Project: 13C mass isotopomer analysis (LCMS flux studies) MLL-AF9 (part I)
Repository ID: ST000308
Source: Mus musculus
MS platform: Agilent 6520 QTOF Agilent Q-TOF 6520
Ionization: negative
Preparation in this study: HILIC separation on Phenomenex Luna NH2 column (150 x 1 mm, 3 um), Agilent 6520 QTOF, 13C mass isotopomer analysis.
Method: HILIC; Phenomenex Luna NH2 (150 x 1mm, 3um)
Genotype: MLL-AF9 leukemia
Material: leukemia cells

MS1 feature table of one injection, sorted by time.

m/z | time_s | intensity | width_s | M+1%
239.063 | 380 | 1.4e3 | 9 | -
867.555 | 380 | 1.2e3 | 14 | -
407.156 | 381 | 3.3e3 | 110 | -
600.233 | 381 | 3.3e3 | 62 | -
479.172 | 383 | 3.3e3 | 117 | -
223.027 | 383 | 1.5e3 | 79 | -
209.067 | 383 | 1.3e3 | 8 | -
701.585 | 383 | 1.2e3 | 48 | -
192.065 | 384 | 3.1e3 | 35 | -
211.080 | 384 | 1.7e3 | 5 | -
569.272 | 384 | 1.6e3 | 33 | -
179.057 | 384 | 1.3e3 | 9 | -
93.034 | 384 | 1.2e3 | 44 | -
360.120 | 385 | 1.4e3 | 38 | -
557.307 | 387 | 1.8e3 | 20 | -
740.535 | 388 | 4.0e3 | 27 | -
852.500 | 388 | 3.4e3 | 54 | -
467.172 | 388 | 1.7e3 | 31 | -
193.056 | 388 | 1.5e3 | 43 | -
796.536 | 389 | 4.0e3 | 65 | -
850.494 | 389 | 3.8e3 | 64 | -
359.116 | 389 | 3.8e3 | 119 | -
272.101 | 389 | 1.2e3 | 52 | -
345.108 | 390 | 2.6e3 | 27 | -
286.100 | 390 | 2.0e3 | 48 | -
871.565 | 391 | 2.1e3 | 13 | -
850.592 | 391 | 1.4e3 | 22 | -
131.058 | 391 | 1.3e3 | 10 | -
211.078 | 392 | 1.9e3 | 18 | -
424.789 | 393 | 1.4e3 | 190 | -
683.574 | 394 | 3.4e3 | 226 | -
176.044 | 394 | 1.7e3 | 113 | -
853.502 | 394 | 1.5e3 | 32 | -
679.535 | 395 | 1.5e3 | 82 | -
74.024 | 395 | 1.4e3 | 52 | -
293.173 | 396 | 1.2e3 | 41 | -
560.476 | 397 | 2.0e3 | 43 | -
388.825 | 397 | 1.9e3 | 93 | -
129.090 | 397 | 1.8e3 | 97 | -
748.531 | 397 | 1.4e3 | 82 | -
844.584 | 398 | 4.1e3 | 22 | -
284.266 | 398 | 1.3e3 | 119 | -
821.551 | 399 | 4.5e3 | 68 | -
836.534 | 399 | 1.4e3 | 13 | -
763.561 | 400 | 1.6e3 | 6 | -
826.566 | 401 | 1.8e3 | 8 | -
236.176 | 402 | 1.6e3 | 41 | -
777.559 | 402 | 1.3e3 | 32 | -
851.503 | 403 | 1.9e3 | 40 | -
720.502 | 403 | 1.3e3 | 14 | -
631.493 | 403 | 1.2e3 | 55 | -
345.101 | 404 | 2.1e3 | 32 | -
603.475 | 404 | 1.5e3 | 113 | -
763.545 | 404 | 1.4e3 | 6 | -
822.560 | 405 | 1.8e3 | 49 | -
853.511 | 405 | 1.4e3 | 8 | -
871.561 | 407 | 2.0e3 | 37 | -
271.152 | 407 | 1.8e3 | 9 | -
467.169 | 407 | 1.5e3 | 12 | -
522.110 | 407 | 1.5e3 | 59 | -
876.516 | 407 | 1.4e3 | 29 | 55
705.619 | 408 | 1.7e3 | 31 | -
278.150 | 408 | 1.3e3 | 13 | -
558.465 | 409 | 1.9e3 | 37 | -
211.079 | 409 | 1.7e3 | 26 | -
189.111 | 409 | 1.3e3 | 12 | -
621.514 | 409 | 1.2e3 | 19 | -
869.556 | 411 | 5.1e3 | 94 | -
193.061 | 411 | 1.7e3 | 12 | -
369.237 | 411 | 1.5e3 | 43 | -
271.099 | 412 | 5.3e3 | 174 | -
618.428 | 412 | 2.2e3 | 10 | -
653.532 | 412 | 1.3e3 | 36 | -
269.078 | 413 | 3.2e3 | 46 | -
277.118 | 413 | 2.2e3 | 11 | -
616.429 | 413 | 2.1e3 | 10 | -
619.435 | 413 | 1.5e3 | 11 | -
270.083 | 413 | 1.5e3 | 32 | -
207.068 | 414 | 5.7e3 | 339 | -
395.092 | 414 | 1.3e3 | 79 | -
390.167 | 415 | 2.0e3 | 9 | -
154.946 | 415 | 1.6e3 | 86 | -
321.074 | 416 | 2.4e3 | 87 | -
763.526 | 416 | 2.1e3 | 14 | -
896.016 | 417 | 3.4e3 | 12 | -
157.084 | 417 | 1.3e3 | 22 | -
727.994 | 417 | 1.3e3 | 12 | -
272.102 | 417 | 1.2e3 | 16 | -
982.993 | 417 | 1.2e3 | 16 | -
844.599 | 418 | 4.4e3 | 42 | 79
329.092 | 419 | 1.2e3 | 57 | -
202.109 | 420 | 1.3e3 | 14 | -
158.083 | 420 | 1.2e3 | 10 | -
445.130 | 421 | 1.9e3 | 140 | -
173.112 | 421 | 1.4e3 | 14 | -
702.552 | 421 | 1.3e3 | 11 | -
172.097 | 422 | 5.1e3 | 9 | -
128.034 | 422 | 3.0e3 | 49 | -
705.994 | 422 | 2.6e3 | 4 | -
130.992 | 422 | 1.3e3 | 28 | -
751.563 | 423 | 2.0e3 | 66 | -
847.613 | 424 | 1.9e3 | 48 | -
305.048 | 425 | 2.7e3 | 19 | -
289.060 | 425 | 2.0e3 | 14 | -
345.097 | 425 | 1.6e3 | 7 | -
121.029 | 426 | 4.5e3 | 12 | -
727.526 | 426 | 2.0e3 | 50 | -
235.108 | 427 | 2.0e3 | 9 | -
598.521 | 428 | 5.1e3 | 66 | -
750.559 | 428 | 3.7e3 | 74 | -
395.092 | 428 | 1.4e3 | 21 | -
228.160 | 429 | 4.3e3 | 10 | -
852.592 | 429 | 2.6e3 | 4 | -
265.123 | 429 | 1.9e3 | 11 | -
272.103 | 430 | 1.2e3 | 17 | -
582.510 | 431 | 4.9e3 | 55 | -
726.521 | 431 | 4.1e3 | 56 | -
289.058 | 431 | 2.3e3 | 142 | -
348.156 | 431 | 1.4e3 | 12 | -
249.973 | 431 | 1.3e3 | 17 | -
177.026 | 432 | 3.2e3 | 8 | -
720.496 | 433 | 2.1e3 | 56 | -
146.081 | 433 | 1.7e3 | 37 | -
345.101 | 433 | 1.7e3 | 5 | -
800.546 | 433 | 1.4e3 | 91 | -
517.148 | 434 | 1.2e3 | 161 | -
762.514 | 435 | 4.1e3 | 76 | 51
650.494 | 435 | 2.0e3 | 43 | -
388.826 | 435 | 1.7e3 | 24 | -
679.533 | 435 | 1.3e3 | 5 | -
834.615 | 435 | 1.3e3 | 5 | -
221.090 | 436 | 1.9e3 | 22 | -
525.145 | 436 | 1.4e3 | 10 | -
854.591 | 436 | 1.2e3 | 8 | -
176.044 | 437 | 1.9e3 | 14 | -
293.160 | 437 | 1.4e3 | 8 | -
326.034 | 437 | 1.2e3 | 14 | -
422.793 | 437 | 1.2e3 | 35 | -
788.526 | 438 | 2.4e3 | 71 | 56
117.054 | 438 | 1.5e3 | 17 | -
461.205 | 438 | 1.3e3 | 10 | -
236.175 | 438 | 1.2e3 | 24 | -
827.597 | 440 | 4.2e3 | 54 | -
846.624 | 440 | 2.6e3 | 15 | -
583.511 | 440 | 2.3e3 | 55 | -
600.233 | 440 | 2.2e3 | 36 | -
831.575 | 440 | 1.4e3 | 57 | -
392.824 | 440 | 1.2e3 | 61 | -
756.537 | 442 | 1.2e3 | 55 | 45
943.510 | 442 | 1.2e3 | 37 | -
241.118 | 443 | 4.7e3 | 16 | -
847.610 | 443 | 1.8e3 | 9 | -
388.824 | 444 | 1.5e3 | 28 | -
789.550 | 445 | 1.2e3 | 11 | -
852.609 | 446 | 3.5e3 | 42 | 59
256.235 | 446 | 1.5e3 | 42 | -
755.538 | 448 | 2.8e3 | 96 | -
196.027 | 448 | 1.9e3 | 22 | -
702.546 | 448 | 1.7e3 | 51 | -
693.324 | 448 | 1.7e3 | 20 | 40
271.152 | 448 | 1.5e3 | 14 | -
293.157 | 448 | 1.4e3 | 15 | -
896.015 | 448 | 1.3e3 | 8 | -
467.164 | 448 | 1.2e3 | 9 | -
821.621 | 449 | 1.4e3 | 11 | -
678.544 | 449 | 1.2e3 | 29 | -
830.574 | 451 | 2.7e3 | 87 | -
882.573 | 451 | 1.4e3 | 41 | -
286.100 | 451 | 1.2e3 | 20 | -
395.091 | 453 | 1.3e3 | 31 | -
893.586 | 454 | 1.2e3 | 10 | -
176.043 | 455 | 1.6e3 | 13 | -
284.265 | 455 | 1.3e3 | 48 | -
466.160 | 456 | 1.8e3 | 9 | -
369.236 | 456 | 1.8e3 | 11 | -
345.096 | 456 | 1.4e3 | 5 | -
881.570 | 457 | 2.4e3 | 39 | -
637.207 | 459 | 4.9e3 | 351 | -
181.069 | 459 | 3.5e3 | 37 | -
848.542 | 459 | 1.3e3 | 8 | -
831.280 | 459 | 1.2e3 | 11 | 52
193.053 | 459 | 1.2e3 | 39 | -
807.547 | 460 | 1.4e3 | 11 | -
525.141 | 460 | 1.3e3 | 35 | -
214.144 | 460 | 1.2e3 | 36 | -
163.043 | 460 | 1.2e3 | 11 | -
271.093 | 462 | 3.4e3 | 11 | -
907.586 | 462 | 1.7e3 | 42 | 61
848.645 | 464 | 1.3e3 | 10 | -
181.965 | 465 | 5.7e3 | 47 | -
829.284 | 465 | 1.5e3 | 126 | -
855.576 | 465 | 1.2e3 | 5 | 75
891.590 | 466 | 4.4e3 | 37 | -
820.588 | 466 | 2.3e3 | 9 | -
678.542 | 466 | 1.6e3 | 47 | -
543.014 | 467 | 2.0e3 | 26 | -
272.004 | 468 | 2.1e3 | 29 | -
271.148 | 468 | 1.8e3 | 11 | -
675.461 | 468 | 1.5e3 | 37 | -
501.074 | 469 | 4.1e3 | 9 | -
